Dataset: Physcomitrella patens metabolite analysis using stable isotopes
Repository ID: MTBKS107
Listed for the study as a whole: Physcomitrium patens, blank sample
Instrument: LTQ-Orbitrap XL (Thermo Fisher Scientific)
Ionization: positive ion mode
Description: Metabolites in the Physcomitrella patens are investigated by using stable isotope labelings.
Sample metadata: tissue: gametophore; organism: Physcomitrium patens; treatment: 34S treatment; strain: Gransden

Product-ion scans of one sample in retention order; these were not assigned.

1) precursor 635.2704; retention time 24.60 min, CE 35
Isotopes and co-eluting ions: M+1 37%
BEGIN PEAKS
pic 618.3423 / 10;
pic 619.2535 / 100
END PEAKS

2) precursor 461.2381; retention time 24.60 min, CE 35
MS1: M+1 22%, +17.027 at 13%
BEGIN PEAKS
pic 177.1703 / 33;
pic 195.1171 / 15;
pic 213.1852 / 65;
pic 248.9341 / 13;
pic 313.9368 / 4;
pic 425.1975 / 7;
pic 443.0251 / 100;
pic 452.0714 / 9
END PEAKS

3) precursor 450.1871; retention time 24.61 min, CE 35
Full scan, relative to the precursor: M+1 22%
BEGIN PEAKS
pic 164.0380 / 4;
pic 303.1005 / 60;
pic 309.1590 / 25;
pic 311.0964 / 80;
pic 321.1190 / 23;
pic 415.0243 / 5;
pic 432.1691 / 100
END PEAKS

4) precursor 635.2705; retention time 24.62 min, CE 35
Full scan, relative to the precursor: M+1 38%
BEGIN PEAKS
pic 617.1978 / 100;
pic 618.2051 / 35
END PEAKS

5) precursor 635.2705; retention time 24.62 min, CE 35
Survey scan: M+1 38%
BEGIN PEAKS
pic 618.2261 / 100
END PEAKS

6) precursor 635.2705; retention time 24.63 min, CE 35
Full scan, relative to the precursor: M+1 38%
BEGIN PEAKS
pic 619.1691 / 100
END PEAKS

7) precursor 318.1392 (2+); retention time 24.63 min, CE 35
BEGIN PEAKS
pic 304.2953 / 13;
pic 309.1944 / 100
END PEAKS

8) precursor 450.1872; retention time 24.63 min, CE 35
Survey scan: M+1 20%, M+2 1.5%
BEGIN PEAKS
pic 164.1982 / 4;
pic 182.0351 / 4;
pic 285.2911 / 5;
pic 303.1395 / 67;
pic 309.0879 / 27;
pic 311.1113 / 82;
pic 321.0904 / 24;
pic 414.3273 / 6;
pic 415.1315 / 6;
pic 432.0921 / 100
END PEAKS

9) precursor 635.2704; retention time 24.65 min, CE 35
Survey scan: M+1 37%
BEGIN PEAKS
pic 589.2075 / 4;
pic 617.2209 / 100;
pic 618.2160 / 31
END PEAKS

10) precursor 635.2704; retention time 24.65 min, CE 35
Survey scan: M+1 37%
BEGIN PEAKS
pic 590.3787 / 4;
pic 608.1379 / 5;
pic 618.1951 / 100
END PEAKS

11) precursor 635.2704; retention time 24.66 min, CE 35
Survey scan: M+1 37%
BEGIN PEAKS
pic 591.3958 / 7;
pic 609.3528 / 6;
pic 617.5184 / 4;
pic 618.4661 / 24;
pic 619.3030 / 100
END PEAKS

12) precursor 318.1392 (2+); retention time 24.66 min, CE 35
BEGIN PEAKS
pic 164.0683 / 5;
pic 295.3660 / 9;
pic 304.2556 / 29;
pic 309.2872 / 100
END PEAKS

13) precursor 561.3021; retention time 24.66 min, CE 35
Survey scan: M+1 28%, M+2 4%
BEGIN PEAKS
pic 525.1516 / 11;
pic 543.2439 / 100
END PEAKS

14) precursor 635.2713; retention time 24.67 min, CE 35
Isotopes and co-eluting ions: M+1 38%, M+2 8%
BEGIN PEAKS
pic 472.2357 / 6;
pic 589.2062 / 7;
pic 607.2258 / 8;
pic 617.2145 / 100;
pic 618.2371 / 32
END PEAKS

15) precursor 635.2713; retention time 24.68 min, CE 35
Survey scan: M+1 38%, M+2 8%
BEGIN PEAKS
pic 590.3122 / 8;
pic 608.1381 / 10;
pic 618.1767 / 100
END PEAKS

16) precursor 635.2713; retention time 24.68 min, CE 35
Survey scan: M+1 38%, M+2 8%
BEGIN PEAKS
pic 474.1760 / 4;
pic 591.4053 / 8;
pic 609.3455 / 10;
pic 619.2370 / 100
END PEAKS

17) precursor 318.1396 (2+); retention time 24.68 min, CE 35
BEGIN PEAKS
pic 138.0559 / 4;
pic 164.1770 / 9;
pic 295.3162 / 12;
pic 304.2789 / 53;
pic 309.2921 / 100;
pic 472.0882 / 6
END PEAKS

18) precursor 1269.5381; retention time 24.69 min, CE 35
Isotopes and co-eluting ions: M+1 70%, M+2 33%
BEGIN PEAKS
pic 468.1871 / 9;
pic 508.6627 / 6;
pic 617.3447 / 13;
pic 635.2329 / 16;
pic 926.8359 / 8;
pic 1084.3472 / 7;
pic 1089.4570 / 12;
pic 1102.3862 / 5;
pic 1189.7157 / 12;
pic 1223.3500 / 5;
pic 1240.9009 / 12;
pic 1242.4265 / 7;
pic 1249.7314 / 6;
pic 1251.5364 / 100
END PEAKS

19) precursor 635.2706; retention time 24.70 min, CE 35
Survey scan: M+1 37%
BEGIN PEAKS
pic 454.2928 / 4;
pic 472.1776 / 9;
pic 589.2632 / 11;
pic 590.2473 / 5;
pic 607.1906 / 19;
pic 608.2077 / 6;
pic 617.1942 / 100;
pic 618.2972 / 36
END PEAKS

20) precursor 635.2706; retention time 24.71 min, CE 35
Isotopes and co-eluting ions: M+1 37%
BEGIN PEAKS
pic 473.1712 / 7;
pic 590.2239 / 16;
pic 608.2921 / 17;
pic 618.1793 / 100
END PEAKS

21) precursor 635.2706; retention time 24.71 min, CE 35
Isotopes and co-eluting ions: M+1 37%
BEGIN PEAKS
pic 474.1842 / 5;
pic 590.6569 / 4;
pic 591.3171 / 12;
pic 609.0898 / 20;
pic 619.1647 / 100
END PEAKS

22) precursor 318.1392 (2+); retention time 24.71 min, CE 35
BEGIN PEAKS
pic 138.0230 / 7;
pic 164.0310 / 14;
pic 295.2353 / 17;
pic 304.2788 / 76;
pic 309.2712 / 100;
pic 444.2105 / 6;
pic 454.2440 / 6;
pic 470.1526 / 5;
pic 472.1875 / 8
END PEAKS

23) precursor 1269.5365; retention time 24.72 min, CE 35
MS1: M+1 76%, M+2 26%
BEGIN PEAKS
pic 617.2561 / 10;
pic 635.7150 / 26;
pic 650.5281 / 11;
pic 772.3063 / 19;
pic 897.4031 / 12;
pic 965.1630 / 14;
pic 972.5613 / 7;
pic 1095.3253 / 7;
pic 1106.1851 / 8;
pic 1122.3492 / 12;
pic 1220.6335 / 18;
pic 1224.6279 / 52;
pic 1250.3606 / 20;
pic 1251.2310 / 100
END PEAKS

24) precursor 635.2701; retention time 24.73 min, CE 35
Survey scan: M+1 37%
BEGIN PEAKS
pic 454.2620 / 5;
pic 472.1300 / 12;
pic 480.2100 / 5;
pic 589.2051 / 16;
pic 590.2525 / 6;
pic 607.2021 / 18;
pic 608.2170 / 7;
pic 617.2264 / 100;
pic 618.2420 / 31
END PEAKS

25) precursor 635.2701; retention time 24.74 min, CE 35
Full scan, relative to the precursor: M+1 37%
BEGIN PEAKS
pic 473.2866 / 9;
pic 590.3292 / 13;
pic 608.2674 / 19;
pic 618.1596 / 100
END PEAKS

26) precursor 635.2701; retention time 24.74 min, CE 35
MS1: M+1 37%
BEGIN PEAKS
pic 474.2390 / 6;
pic 591.3095 / 15;
pic 608.6211 / 4;
pic 609.2457 / 17;
pic 619.1705 / 100
END PEAKS

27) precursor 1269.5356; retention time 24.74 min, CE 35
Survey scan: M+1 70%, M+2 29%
BEGIN PEAKS
pic 569.4406 / 18;
pic 617.3316 / 23;
pic 649.1002 / 14;
pic 782.2042 / 11;
pic 1082.2991 / 18;
pic 1101.2832 / 11;
pic 1102.2140 / 10;
pic 1180.4512 / 22;
pic 1183.4873 / 20;
pic 1231.9988 / 35;
pic 1237.6072 / 62;
pic 1240.7098 / 16;
pic 1250.8057 / 20;
pic 1251.5194 / 100
END PEAKS

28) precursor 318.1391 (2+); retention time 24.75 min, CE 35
BEGIN PEAKS
pic 138.1515 / 7;
pic 164.1917 / 14;
pic 295.2115 / 21;
pic 304.2368 / 85;
pic 309.2955 / 100;
pic 444.2162 / 6;
pic 454.2801 / 6;
pic 470.0491 / 5;
pic 472.2120 / 11
END PEAKS

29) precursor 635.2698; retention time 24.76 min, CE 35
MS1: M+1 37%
BEGIN PEAKS
pic 454.3750 / 4;
pic 472.1371 / 13;
pic 480.3138 / 5;
pic 498.1066 / 5;
pic 589.1783 / 16;
pic 590.2260 / 6;
pic 607.1870 / 20;
pic 608.2552 / 6;
pic 617.2396 / 100;
pic 618.2334 / 28
END PEAKS

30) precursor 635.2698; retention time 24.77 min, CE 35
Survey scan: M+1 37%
BEGIN PEAKS
pic 455.2622 / 4;
pic 472.2559 / 4;
pic 473.2827 / 9;
pic 590.2766 / 14;
pic 608.1673 / 21;
pic 618.1733 / 100
END PEAKS

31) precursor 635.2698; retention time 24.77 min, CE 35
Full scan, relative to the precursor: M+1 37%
BEGIN PEAKS
pic 472.2561 / 5;
pic 473.2566 / 7;
pic 474.3122 / 8;
pic 482.3167 / 4;
pic 500.2615 / 5;
pic 590.4632 / 6;
pic 591.3112 / 17;
pic 608.3715 / 9;
pic 609.2950 / 22;
pic 617.5381 / 5;
pic 618.4606 / 28;
pic 619.2226 / 100
END PEAKS

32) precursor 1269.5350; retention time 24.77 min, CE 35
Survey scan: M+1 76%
BEGIN PEAKS
pic 426.3727 / 35;
pic 446.1690 / 24;
pic 480.2749 / 50;
pic 617.1715 / 41;
pic 635.1077 / 25;
pic 1003.3230 / 53;
pic 1014.3313 / 30;
pic 1106.6219 / 60;
pic 1132.9182 / 24;
pic 1225.2419 / 47;
pic 1233.1274 / 100;
pic 1250.2172 / 55;
pic 1251.4636 / 55;
pic 1259.9951 / 22
END PEAKS

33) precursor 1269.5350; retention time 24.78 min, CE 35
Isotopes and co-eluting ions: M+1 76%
BEGIN PEAKS
pic 480.3163 / 7;
pic 589.3425 / 6;
pic 617.2445 / 22;
pic 635.1071 / 100;
pic 1250.8729 / 7
END PEAKS

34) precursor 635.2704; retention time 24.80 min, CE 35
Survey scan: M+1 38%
BEGIN PEAKS
pic 454.2488 / 5;
pic 472.0953 / 15;
pic 480.1810 / 4;
pic 498.1149 / 5;
pic 589.2375 / 18;
pic 590.2514 / 8;
pic 607.1953 / 22;
pic 608.2353 / 6;
pic 617.1827 / 100;
pic 618.2372 / 33
END PEAKS

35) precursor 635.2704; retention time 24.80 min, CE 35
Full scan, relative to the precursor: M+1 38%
BEGIN PEAKS
pic 455.2320 / 4;
pic 472.2543 / 4;
pic 473.2659 / 9;
pic 499.2369 / 4;
pic 589.7650 / 4;
pic 590.4020 / 14;
pic 608.2626 / 21;
pic 618.2236 / 100
END PEAKS

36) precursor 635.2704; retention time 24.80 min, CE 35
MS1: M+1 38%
BEGIN PEAKS
pic 472.2709 / 5;
pic 473.2986 / 8;
pic 474.2543 / 9;
pic 500.2543 / 4;
pic 590.4392 / 8;
pic 591.2684 / 19;
pic 608.3636 / 11;
pic 609.2505 / 24;
pic 617.4280 / 4;
pic 618.4506 / 40;
pic 619.2833 / 100
END PEAKS

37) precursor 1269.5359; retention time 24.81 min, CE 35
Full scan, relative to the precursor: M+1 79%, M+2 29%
BEGIN PEAKS
pic 635.4159 / 27;
pic 719.4937 / 30;
pic 773.5826 / 12;
pic 788.7674 / 20;
pic 927.4852 / 11;
pic 1077.4229 / 17;
pic 1131.3701 / 13;
pic 1132.7104 / 10;
pic 1223.8307 / 23;
pic 1225.0742 / 42;
pic 1226.5402 / 21;
pic 1233.2290 / 46;
pic 1251.3868 / 100;
pic 1256.4501 / 22
END PEAKS

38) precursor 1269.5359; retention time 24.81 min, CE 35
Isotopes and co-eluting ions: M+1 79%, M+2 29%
BEGIN PEAKS
pic 480.2355 / 4;
pic 589.3987 / 6;
pic 617.1479 / 15;
pic 635.1548 / 100;
pic 636.1926 / 7;
pic 1251.0806 / 11;
pic 1252.6838 / 5
END PEAKS

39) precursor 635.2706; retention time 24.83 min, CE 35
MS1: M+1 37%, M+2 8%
BEGIN PEAKS
pic 454.1457 / 6;
pic 472.0928 / 14;
pic 480.2115 / 6;
pic 498.1698 / 6;
pic 589.2958 / 19;
pic 590.2389 / 8;
pic 607.1638 / 24;
pic 608.2143 / 7;
pic 617.2355 / 100;
pic 618.2639 / 32
END PEAKS

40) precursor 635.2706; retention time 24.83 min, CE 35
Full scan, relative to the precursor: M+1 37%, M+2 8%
BEGIN PEAKS
pic 455.2532 / 4;
pic 472.3940 / 4;
pic 473.2740 / 9;
pic 481.2455 / 4;
pic 590.1888 / 21;
pic 608.1755 / 25;
pic 618.2068 / 100
END PEAKS

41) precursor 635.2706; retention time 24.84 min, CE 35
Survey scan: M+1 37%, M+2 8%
BEGIN PEAKS
pic 472.2557 / 4;
pic 473.2838 / 7;
pic 474.2098 / 9;
pic 590.6990 / 11;
pic 591.3646 / 18;
pic 608.1274 / 7;
pic 609.1806 / 28;
pic 618.3972 / 24;
pic 619.2396 / 100
END PEAKS

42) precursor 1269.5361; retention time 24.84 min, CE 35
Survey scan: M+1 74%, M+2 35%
BEGIN PEAKS
pic 385.2685 / 6;
pic 416.1966 / 6;
pic 589.4021 / 14;
pic 617.3813 / 11;
pic 645.0442 / 15;
pic 707.1177 / 7;
pic 831.5810 / 5;
pic 881.4811 / 5;
pic 944.3073 / 6;
pic 997.5399 / 5;
pic 1232.7139 / 10;
pic 1233.5009 / 16;
pic 1250.3655 / 24;
pic 1251.4779 / 100
END PEAKS

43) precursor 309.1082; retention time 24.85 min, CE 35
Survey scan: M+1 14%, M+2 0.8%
BEGIN PEAKS
pic 130.0093 / 86;
pic 162.1043 / 14;
pic 180.0611 / 100;
pic 290.9093 / 14;
pic 295.2144 / 7
END PEAKS

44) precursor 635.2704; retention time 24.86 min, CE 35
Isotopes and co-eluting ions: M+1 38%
BEGIN PEAKS
pic 454.1644 / 8;
pic 470.1625 / 5;
pic 472.2297 / 15;
pic 480.2540 / 4;
pic 498.1478 / 6;
pic 589.2816 / 26;
pic 590.3400 / 10;
pic 607.1221 / 28;
pic 608.2358 / 10;
pic 617.1957 / 100;
pic 618.2808 / 35
END PEAKS

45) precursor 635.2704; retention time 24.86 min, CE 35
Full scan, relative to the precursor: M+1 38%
BEGIN PEAKS
pic 455.2241 / 5;
pic 472.2180 / 4;
pic 473.2183 / 11;
pic 481.2533 / 4;
pic 499.1701 / 5;
pic 590.1804 / 27;
pic 608.1545 / 28;
pic 618.2147 / 100
END PEAKS

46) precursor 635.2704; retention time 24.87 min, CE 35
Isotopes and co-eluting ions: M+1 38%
BEGIN PEAKS
pic 455.3643 / 4;
pic 472.2219 / 6;
pic 473.1845 / 8;
pic 474.3108 / 10;
pic 500.1902 / 4;
pic 590.5134 / 9;
pic 591.3486 / 24;
pic 608.2521 / 8;
pic 609.3039 / 27;
pic 617.6248 / 6;
pic 618.4011 / 27;
pic 619.2418 / 100
END PEAKS

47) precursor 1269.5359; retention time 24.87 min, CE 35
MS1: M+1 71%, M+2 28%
BEGIN PEAKS
pic 480.2135 / 9;
pic 947.2703 / 5;
pic 1034.4504 / 8;
pic 1050.4985 / 12;
pic 1089.3486 / 8;
pic 1132.5847 / 9;
pic 1152.7206 / 11;
pic 1199.1191 / 6;
pic 1224.7192 / 10;
pic 1225.5227 / 9;
pic 1233.6125 / 13;
pic 1246.2053 / 9;
pic 1251.3149 / 100;
pic 1252.0066 / 11
END PEAKS

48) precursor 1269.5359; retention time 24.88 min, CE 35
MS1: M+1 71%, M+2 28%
BEGIN PEAKS
pic 617.3267 / 15;
pic 635.1024 / 100;
pic 1250.7292 / 5
END PEAKS

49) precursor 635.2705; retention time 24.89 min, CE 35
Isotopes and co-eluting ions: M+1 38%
BEGIN PEAKS
pic 454.2079 / 7;
pic 470.0903 / 6;
pic 472.2628 / 14;
pic 480.2194 / 5;
pic 498.1829 / 7;
pic 589.1832 / 24;
pic 590.3567 / 10;
pic 607.2272 / 26;
pic 608.1810 / 8;
pic 617.2252 / 100;
pic 618.3196 / 31
END PEAKS

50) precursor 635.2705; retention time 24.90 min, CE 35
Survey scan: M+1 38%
BEGIN PEAKS
pic 455.2921 / 6;
pic 472.1941 / 5;
pic 473.1981 / 11;
pic 481.2011 / 5;
pic 499.1559 / 4;
pic 590.3147 / 26;
pic 607.5223 / 5;
pic 608.2136 / 27;
pic 618.1943 / 100
END PEAKS

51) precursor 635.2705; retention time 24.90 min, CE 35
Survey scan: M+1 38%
BEGIN PEAKS
pic 456.2851 / 6;
pic 472.1672 / 5;
pic 473.2185 / 7;
pic 474.2123 / 13;
pic 482.2052 / 5;
pic 500.2153 / 5;
pic 591.3148 / 31;
pic 601.2195 / 4;
pic 608.7192 / 12;
pic 609.3647 / 24;
pic 618.6520 / 21;
pic 619.2857 / 100
END PEAKS

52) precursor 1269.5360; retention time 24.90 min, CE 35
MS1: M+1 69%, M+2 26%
BEGIN PEAKS
pic 432.1392 / 15;
pic 634.9222 / 20;
pic 780.3547 / 9;
pic 931.7675 / 10;
pic 1058.9816 / 8;
pic 1107.5181 / 10;
pic 1182.4846 / 13;
pic 1225.0894 / 37;
pic 1225.7622 / 14;
pic 1233.5411 / 14;
pic 1240.6561 / 10;
pic 1250.5162 / 10;
pic 1251.1741 / 100;
pic 1252.1270 / 9
END PEAKS

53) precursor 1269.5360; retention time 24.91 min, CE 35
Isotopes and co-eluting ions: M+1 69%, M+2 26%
BEGIN PEAKS
pic 480.2515 / 4;
pic 589.1890 / 6;
pic 617.2776 / 17;
pic 635.1782 / 100;
pic 1250.9348 / 5
END PEAKS

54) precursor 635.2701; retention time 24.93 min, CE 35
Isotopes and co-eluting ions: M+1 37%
BEGIN PEAKS
pic 454.3513 / 6;
pic 470.1474 / 5;
pic 472.1841 / 15;
pic 480.2488 / 5;
pic 498.1399 / 6;
pic 589.2364 / 28;
pic 590.3192 / 9;
pic 607.1566 / 28;
pic 608.3520 / 9;
pic 617.2073 / 100;
pic 618.2503 / 32
END PEAKS

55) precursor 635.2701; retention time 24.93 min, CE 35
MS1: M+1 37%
BEGIN PEAKS
pic 455.2643 / 4;
pic 471.2191 / 4;
pic 472.2155 / 4;
pic 473.1978 / 12;
pic 590.3764 / 25;
pic 607.6586 / 5;
pic 608.3351 / 23;
pic 618.2139 / 100
END PEAKS

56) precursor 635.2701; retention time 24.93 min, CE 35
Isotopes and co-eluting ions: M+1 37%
BEGIN PEAKS
pic 456.2349 / 4;
pic 472.1951 / 6;
pic 473.1883 / 10;
pic 474.3163 / 10;
pic 500.1600 / 5;
pic 590.4498 / 11;
pic 591.3035 / 25;
pic 608.3297 / 12;
pic 609.2321 / 26;
pic 618.1528 / 32;
pic 619.2606 / 100
END PEAKS

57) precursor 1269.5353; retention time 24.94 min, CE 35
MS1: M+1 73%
BEGIN PEAKS
pic 397.3406 / 13;
pic 520.0897 / 10;
pic 617.4270 / 19;
pic 634.9595 / 32;
pic 708.1348 / 18;
pic 841.1086 / 28;
pic 1088.1002 / 12;
pic 1102.5586 / 11;
pic 1179.2305 / 13;
pic 1179.8394 / 14;
pic 1209.4921 / 17;
pic 1216.6211 / 29;
pic 1244.6431 / 61;
pic 1251.3668 / 100
END PEAKS

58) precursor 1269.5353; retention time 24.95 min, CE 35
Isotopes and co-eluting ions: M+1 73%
BEGIN PEAKS
pic 589.2405 / 10;
pic 599.3820 / 5;
pic 607.4143 / 4;
pic 617.2513 / 18;
pic 635.1619 / 100;
pic 1251.4246 / 6;
pic 1252.2349 / 5
END PEAKS

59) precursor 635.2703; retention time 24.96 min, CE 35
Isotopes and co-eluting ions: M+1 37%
BEGIN PEAKS
pic 454.2701 / 6;
pic 470.2399 / 4;
pic 472.1181 / 17;
pic 480.1716 / 5;
pic 498.1988 / 5;
pic 589.2073 / 24;
pic 590.2715 / 9;
pic 607.2371 / 30;
pic 608.3308 / 8;
pic 617.2562 / 100;
pic 618.2286 / 30
END PEAKS

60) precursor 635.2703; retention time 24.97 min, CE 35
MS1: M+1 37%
BEGIN PEAKS
pic 455.2217 / 5;
pic 472.2264 / 5;
pic 473.2804 / 10;
pic 590.1976 / 26;
pic 608.1756 / 27;
pic 618.2092 / 100
END PEAKS

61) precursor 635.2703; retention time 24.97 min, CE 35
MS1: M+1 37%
BEGIN PEAKS
pic 456.2570 / 5;
pic 472.3082 / 4;
pic 473.1943 / 5;
pic 474.2263 / 9;
pic 500.3328 / 5;
pic 590.5364 / 4;
pic 591.2934 / 22;
pic 608.6760 / 9;
pic 609.2950 / 18;
pic 619.2054 / 100
END PEAKS

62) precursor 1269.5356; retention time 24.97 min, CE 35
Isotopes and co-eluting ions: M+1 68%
BEGIN PEAKS
pic 480.2489 / 23;
pic 605.0326 / 24;
pic 617.2203 / 24;
pic 635.3798 / 59;
pic 953.5590 / 22;
pic 1020.2715 / 28;
pic 1082.0306 / 37;
pic 1087.6412 / 23;
pic 1114.7137 / 26;
pic 1187.6617 / 29;
pic 1222.4568 / 22;
pic 1233.1560 / 72;
pic 1250.7540 / 100;
pic 1251.5906 / 100
END PEAKS

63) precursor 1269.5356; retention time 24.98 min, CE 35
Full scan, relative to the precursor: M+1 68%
BEGIN PEAKS
pic 525.3489 / 5;
pic 589.5870 / 7;
pic 607.3350 / 8;
pic 617.3419 / 28;
pic 635.1848 / 100;
pic 635.9930 / 10;
pic 1038.6582 / 9;
pic 1102.6683 / 12;
pic 1224.3313 / 16;
pic 1225.5270 / 7;
pic 1233.8477 / 11;
pic 1251.5935 / 55;
pic 1252.4753 / 11;
pic 1255.4696 / 9
END PEAKS

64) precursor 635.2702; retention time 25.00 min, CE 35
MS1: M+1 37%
BEGIN PEAKS
pic 454.1500 / 6;
pic 472.2053 / 13;
pic 480.1957 / 5;
pic 498.1439 / 4;
pic 589.2667 / 22;
pic 590.2335 / 8;
pic 607.1772 / 24;
pic 608.3073 / 8;
pic 617.2076 / 100;
pic 618.2410 / 31
END PEAKS

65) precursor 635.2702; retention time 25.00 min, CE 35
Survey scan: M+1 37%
BEGIN PEAKS
pic 455.2466 / 7;
pic 472.2032 / 6;
pic 473.2037 / 13;
pic 590.1873 / 28;
pic 607.7438 / 8;
pic 608.3765 / 23;
pic 617.6611 / 18;
pic 618.2885 / 100
END PEAKS

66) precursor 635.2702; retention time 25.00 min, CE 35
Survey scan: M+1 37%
BEGIN PEAKS
pic 473.3920 / 7;
pic 474.3225 / 8;
pic 500.2969 / 5;
pic 591.3646 / 20;
pic 609.1299 / 28;
pic 619.1758 / 100
END PEAKS

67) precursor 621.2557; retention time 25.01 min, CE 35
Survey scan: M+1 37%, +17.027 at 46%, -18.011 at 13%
BEGIN PEAKS
pic 380.2656 / 13;
pic 398.2534 / 49;
pic 450.2585 / 7;
pic 458.4084 / 11;
pic 467.1747 / 6;
pic 468.0931 / 7;
pic 484.1738 / 100;
pic 557.2095 / 6;
pic 575.3218 / 6;
pic 576.4365 / 8;
pic 577.2487 / 9;
pic 585.2599 / 14;
pic 589.3326 / 6;
pic 603.2093 / 57
END PEAKS

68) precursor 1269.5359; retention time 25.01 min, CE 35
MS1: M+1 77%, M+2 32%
BEGIN PEAKS
pic 635.2726 / 100;
pic 738.2355 / 18;
pic 942.0438 / 25;
pic 1033.4666 / 17;
pic 1102.2272 / 33;
pic 1148.3768 / 19;
pic 1161.5538 / 20;
pic 1178.6118 / 19;
pic 1224.0049 / 94;
pic 1225.1631 / 22;
pic 1232.4022 / 30;
pic 1250.5863 / 70;
pic 1251.4808 / 77;
pic 1252.8094 / 33
END PEAKS

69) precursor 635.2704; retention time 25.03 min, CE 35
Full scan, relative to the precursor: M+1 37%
BEGIN PEAKS
pic 454.1944 / 6;
pic 472.2540 / 13;
pic 480.1819 / 4;
pic 498.1801 / 4;
pic 589.2109 / 17;
pic 590.2613 / 8;
pic 607.2553 / 23;
pic 608.2819 / 7;
pic 617.2151 / 100;
pic 618.1780 / 29
END PEAKS

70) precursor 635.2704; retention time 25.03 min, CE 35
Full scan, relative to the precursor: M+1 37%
BEGIN PEAKS
pic 455.1838 / 4;
pic 472.4179 / 6;
pic 473.2398 / 9;
pic 590.1389 / 22;
pic 608.1854 / 28;
pic 618.2095 / 100
END PEAKS

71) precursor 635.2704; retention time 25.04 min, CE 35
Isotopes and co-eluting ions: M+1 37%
BEGIN PEAKS
pic 456.2565 / 4;
pic 472.1998 / 4;
pic 473.2064 / 8;
pic 474.2578 / 11;
pic 500.1336 / 6;
pic 590.5166 / 5;
pic 591.2932 / 20;
pic 608.3604 / 7;
pic 609.2606 / 25;
pic 618.4563 / 21;
pic 619.2451 / 100
END PEAKS

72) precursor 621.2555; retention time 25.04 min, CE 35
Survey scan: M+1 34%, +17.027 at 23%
BEGIN PEAKS
pic 380.3385 / 7;
pic 398.2592 / 37;
pic 450.2371 / 6;
pic 458.2948 / 10;
pic 468.1551 / 10;
pic 484.1255 / 53;
pic 559.3109 / 11;
pic 575.2006 / 7;
pic 576.3782 / 6;
pic 577.2446 / 12;
pic 585.3079 / 11;
pic 602.5255 / 9;
pic 603.1984 / 100;
pic 604.2359 / 5
END PEAKS

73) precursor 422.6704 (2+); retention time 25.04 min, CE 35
BEGIN PEAKS
pic 220.1714 / 7;
pic 408.8481 / 100;
pic 625.1530 / 8
END PEAKS

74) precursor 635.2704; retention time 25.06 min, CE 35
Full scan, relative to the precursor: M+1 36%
BEGIN PEAKS
pic 454.2648 / 5;
pic 472.1065 / 16;
pic 480.2144 / 4;
pic 589.2818 / 16;
pic 590.3754 / 6;
pic 607.1657 / 21;
pic 608.2861 / 8;
pic 617.1999 / 100;
pic 618.2488 / 30
END PEAKS

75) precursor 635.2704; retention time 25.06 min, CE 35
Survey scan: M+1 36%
BEGIN PEAKS
pic 455.2392 / 5;
pic 472.2900 / 5;
pic 473.3222 / 10;
pic 590.2719 / 22;
pic 607.5641 / 4;
pic 608.3227 / 24;
pic 618.1522 / 100
END PEAKS

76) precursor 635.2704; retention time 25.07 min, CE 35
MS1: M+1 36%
BEGIN PEAKS
pic 456.2318 / 5;
pic 473.3784 / 7;
pic 474.2305 / 9;
pic 590.7746 / 5;
pic 591.3953 / 15;
pic 609.2215 / 26;
pic 619.1364 / 100
END PEAKS

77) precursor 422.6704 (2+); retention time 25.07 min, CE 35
BEGIN PEAKS
pic 220.1434 / 7;
pic 408.8498 / 100;
pic 625.1305 / 8
END PEAKS

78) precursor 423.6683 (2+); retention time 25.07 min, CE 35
BEGIN PEAKS
pic 220.1152 / 6;
pic 409.6615 / 100;
pic 627.1934 / 5
END PEAKS

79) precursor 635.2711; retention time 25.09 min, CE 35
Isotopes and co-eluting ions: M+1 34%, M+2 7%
BEGIN PEAKS
pic 454.2047 / 6;
pic 472.1576 / 13;
pic 498.1599 / 4;
pic 589.3004 / 19;
pic 590.3065 / 6;
pic 607.1642 / 24;
pic 608.1776 / 8;
pic 617.1979 / 100;
pic 618.2622 / 28
END PEAKS

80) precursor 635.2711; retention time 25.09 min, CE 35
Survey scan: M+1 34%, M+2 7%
BEGIN PEAKS
pic 455.2158 / 4;
pic 472.2003 / 4;
pic 473.2994 / 11;
pic 499.1512 / 4;
pic 590.3283 / 21;
pic 608.1973 / 27;
pic 617.5744 / 9;
pic 618.2641 / 100
END PEAKS

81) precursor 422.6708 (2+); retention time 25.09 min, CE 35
BEGIN PEAKS
pic 220.1928 / 8;
pic 408.8161 / 100;
pic 413.7791 / 4;
pic 625.1450 / 9
END PEAKS

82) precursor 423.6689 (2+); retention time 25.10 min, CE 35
BEGIN PEAKS
pic 220.0855 / 7;
pic 409.5584 / 100;
pic 410.2930 / 15;
pic 627.1821 / 6
END PEAKS

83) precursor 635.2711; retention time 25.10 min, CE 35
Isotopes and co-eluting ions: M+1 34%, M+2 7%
BEGIN PEAKS
pic 456.3243 / 4;
pic 473.1749 / 5;
pic 474.2862 / 8;
pic 591.2405 / 19;
pic 608.6616 / 5;
pic 609.2654 / 22;
pic 619.1630 / 100
END PEAKS

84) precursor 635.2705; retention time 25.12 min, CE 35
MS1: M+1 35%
BEGIN PEAKS
pic 454.2288 / 5;
pic 472.2184 / 13;
pic 480.1180 / 4;
pic 498.1533 / 4;
pic 589.2296 / 16;
pic 590.2408 / 7;
pic 607.1744 / 22;
pic 608.2435 / 6;
pic 617.2526 / 100;
pic 618.2273 / 28
END PEAKS

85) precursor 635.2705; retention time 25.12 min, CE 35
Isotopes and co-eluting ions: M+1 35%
BEGIN PEAKS
pic 455.2910 / 5;
pic 472.3448 / 5;
pic 473.3136 / 10;
pic 590.2503 / 20;
pic 608.1462 / 28;
pic 618.1630 / 100
END PEAKS

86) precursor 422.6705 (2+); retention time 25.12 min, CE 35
BEGIN PEAKS
pic 220.1745 / 7;
pic 408.8240 / 100;
pic 625.1583 / 9
END PEAKS

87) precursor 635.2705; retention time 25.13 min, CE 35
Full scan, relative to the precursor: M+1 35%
BEGIN PEAKS
pic 473.2214 / 4;
pic 474.2892 / 9;
pic 500.1984 / 5;
pic 591.2350 / 18;
pic 609.2348 / 25;
pic 619.1912 / 100
END PEAKS

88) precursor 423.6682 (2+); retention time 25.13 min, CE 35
BEGIN PEAKS
pic 220.0979 / 7;
pic 409.4924 / 100;
pic 410.2636 / 15;
pic 414.5557 / 6;
pic 627.1768 / 7
END PEAKS

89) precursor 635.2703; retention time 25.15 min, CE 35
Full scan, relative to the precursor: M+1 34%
BEGIN PEAKS
pic 454.1739 / 5;
pic 472.1624 / 13;
pic 480.2827 / 4;
pic 589.2758 / 14;
pic 590.2342 / 5;
pic 607.2054 / 20;
pic 608.3489 / 7;
pic 617.2194 / 100;
pic 618.3260 / 29
END PEAKS

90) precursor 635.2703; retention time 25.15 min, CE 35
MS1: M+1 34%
BEGIN PEAKS
pic 455.3022 / 4;
pic 472.2193 / 4;
pic 473.2083 / 9;
pic 590.2740 / 18;
pic 607.6329 / 5;
pic 608.2659 / 21;
pic 618.2228 / 100
END PEAKS

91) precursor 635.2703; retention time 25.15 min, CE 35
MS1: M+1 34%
BEGIN PEAKS
pic 473.2516 / 6;
pic 474.2098 / 9;
pic 500.2582 / 5;
pic 591.2691 / 16;
pic 609.1626 / 24;
pic 619.1622 / 100
END PEAKS
